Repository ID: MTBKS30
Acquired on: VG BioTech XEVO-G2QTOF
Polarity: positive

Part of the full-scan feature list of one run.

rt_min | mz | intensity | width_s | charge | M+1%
5.07 | 761.133 | 2.2e2 | 6 | 1 | 50
5.07 | 225.146 | 2.2e2 | 4 | - | -
5.07 | 586.247 | 1.8e2 | 4 | - | -
5.07 | 628.156 | 1.7e2 | 4 | - | -
5.07 | 719.088 | 1.5e2 | 5 | - | -
5.07 | 729.178 | 1.2e2 | 5 | - | -
5.07 | 463.177 | 1.2e2 | 8 | - | -
5.08 | 547.201 | 2.9e2 | 4 | - | -
5.08 | 195.138 | 1.5e2 | 7 | - | -
5.10 | 191.143 | 3.3e2 | 6 | - | -
5.10 | 1256.386 | 1.7e2 | 4 | - | -
5.10 | 761.145 | 1.6e2 | 8 | - | -
5.10 | 763.113 | 1.5e2 | 9 | - | -
5.11 | 763.126 | 3.1e2 | 8 | 1 | 40
5.11 | 765.113 | 1.5e2 | 8 | - | -
5.11 | 211.130 | 1.1e2 | 3 | - | -
5.13 | 614.205 | 1.6e2 | 3 | - | -
5.13 | 181.122 | 1.3e2 | 7 | - | -
5.13 | 169.124 | 1.3e2 | 4 | - | -
5.13 | 764.143 | 1.2e2 | 4 | - | -
5.14 | 186.955 | 1.9e2 | 10 | - | -
5.15 | 254.155 | 3.0e2 | 4 | - | -
5.15 | 224.163 | 1.8e2 | 5 | - | -
5.15 | 128.948 | 1.8e2 | 4 | - | -
5.16 | 493.183 | 1.9e2 | 8 | - | -
5.16 | 650.181 | 1.8e2 | 5 | - | -
5.16 | 171.151 | 1.3e2 | 6 | - | -
5.17 | 590.135 | 3.2e2 | 5 | - | -
5.17 | 551.216 | 1.5e2 | 5 | - | -
5.21 | 128.951 | 2.7e2 | 13 | - | -
5.21 | 649.192 | 2.2e2 | 7 | - | -
5.21 | 820.268 | 2.0e2 | 5 | - | -
5.21 | 581.209 | 1.8e2 | 7 | - | -
5.21 | 184.986 | 1.2e2 | 8 | - | -
5.22 | 649.168 | 2.1e2 | 5 | - | -
5.22 | 130.964 | 2.0e2 | 8 | - | -
5.23 | 589.129 | 2.9e2 | 7 | - | -
5.23 | 463.190 | 1.9e2 | 6 | - | -
5.25 | 154.990 | 1.7e2 | 10 | - | -
5.26 | 1017.335 | 1.7e2 | 3 | - | -
5.27 | 188.958 | 1.3e2 | 9 | - | -
5.29 | 513.186 | 1.5e2 | 4 | - | -
5.29 | 820.296 | 1.1e2 | 5 | - | -
5.31 | 573.139 | 3.4e2 | 5 | - | -
5.31 | 1120.357 | 2.0e2 | 6 | - | -
5.31 | 749.127 | 2.0e2 | 7 | - | -
5.31 | 745.148 | 1.8e2 | 6 | - | -
5.31 | 549.155 | 1.4e2 | 5 | - | -
5.31 | 595.177 | 1.3e2 | 7 | - | -
5.35 | 721.116 | 2.0e2 | 7 | - | -
5.35 | 453.270 | 1.8e2 | 5 | - | -
5.35 | 1139.414 | 1.4e2 | 6 | - | -
5.36 | 583.231 | 2.9e2 | 8 | - | -
5.36 | 631.267 | 2.9e2 | 5 | - | -
5.36 | 147.932 | 2.0e2 | 9 | - | -
5.36 | 125.059 | 1.7e2 | 2 | - | -
5.36 | 441.303 | 1.2e2 | 7 | - | -
5.36 | 419.221 | 1.2e2 | 7 | - | -
5.37 | 552.235 | 1.1e2 | 3 | - | -
5.37 | 453.254 | 1.1e2 | 6 | - | -
5.38 | 130.967 | 1.6e2 | 7 | - | -
5.39 | 581.193 | 1.4e2 | 3 | - | -
5.40 | 155.105 | 2.2e2 | 7 | - | -
5.40 | 470.297 | 1.6e2 | 2 | - | -
5.40 | 182.983 | 1.4e2 | 3 | - | -
5.41 | 102.012 | 1.4e2 | 20 | - | -
5.41 | 619.280 | 2.9e2 | 4 | - | -
5.41 | 648.406 | 2.2e2 | 3 | - | -
5.41 | 261.595 | 1.9e2 | 2 | - | -
5.42 | 112.018 | 2.7e2 | 5 | - | -
5.42 | 130.007 | 2.2e2 | 19 | - | -
5.42 | 90.506 | 1.1e2 | 7 | - | -
5.43 | 158.001 | 3.4e2 | 9 | - | -
5.43 | 186.957 | 3.0e2 | 5 | - | -
5.43 | 465.198 | 2.2e2 | 3 | - | -
5.43 | 190.956 | 1.5e2 | 3 | - | -
5.43 | 467.230 | 1.1e2 | 2 | - | -
5.43 | 182.986 | 1.5e2 | 9 | - | -
5.44 | 579.204 | 2.2e2 | 4 | - | -
5.44 | 130.965 | 2.2e2 | 5 | - | -
5.44 | 169.977 | 2.1e2 | 5 | - | -
5.44 | 342.225 | 1.3e2 | 3 | - | -
5.44 | 639.190 | 3.2e2 | 6 | - | -
5.44 | 519.286 | 1.1e2 | 2 | - | -
5.45 | 137.131 | 2.3e2 | 8 | - | -
5.45 | 143.038 | 1.9e2 | 8 | - | -
5.48 | 167.141 | 2.2e2 | 4 | - | -
5.48 | 503.198 | 2.2e2 | 6 | - | -
5.48 | 155.108 | 2.2e2 | 10 | - | -
5.48 | 499.235 | 1.4e2 | 4 | - | -
5.48 | 127.038 | 1.4e2 | 14 | - | -
5.48 | 149.133 | 1.3e2 | 4 | - | -
5.49 | 737.102 | 1.7e2 | 5 | - | -
5.49 | 190.959 | 1.1e2 | 11 | - | -
5.51 | 569.224 | 3.2e2 | 8 | - | -
5.51 | 567.219 | 3.1e2 | 7 | - | -
5.51 | 163.039 | 2.3e2 | 7 | - | -
5.53 | 1071.382 | 3.1e2 | 5 | - | -
5.53 | 139.111 | 2.7e2 | 5 | - | -
5.53 | 568.194 | 1.9e2 | 8 | - | -
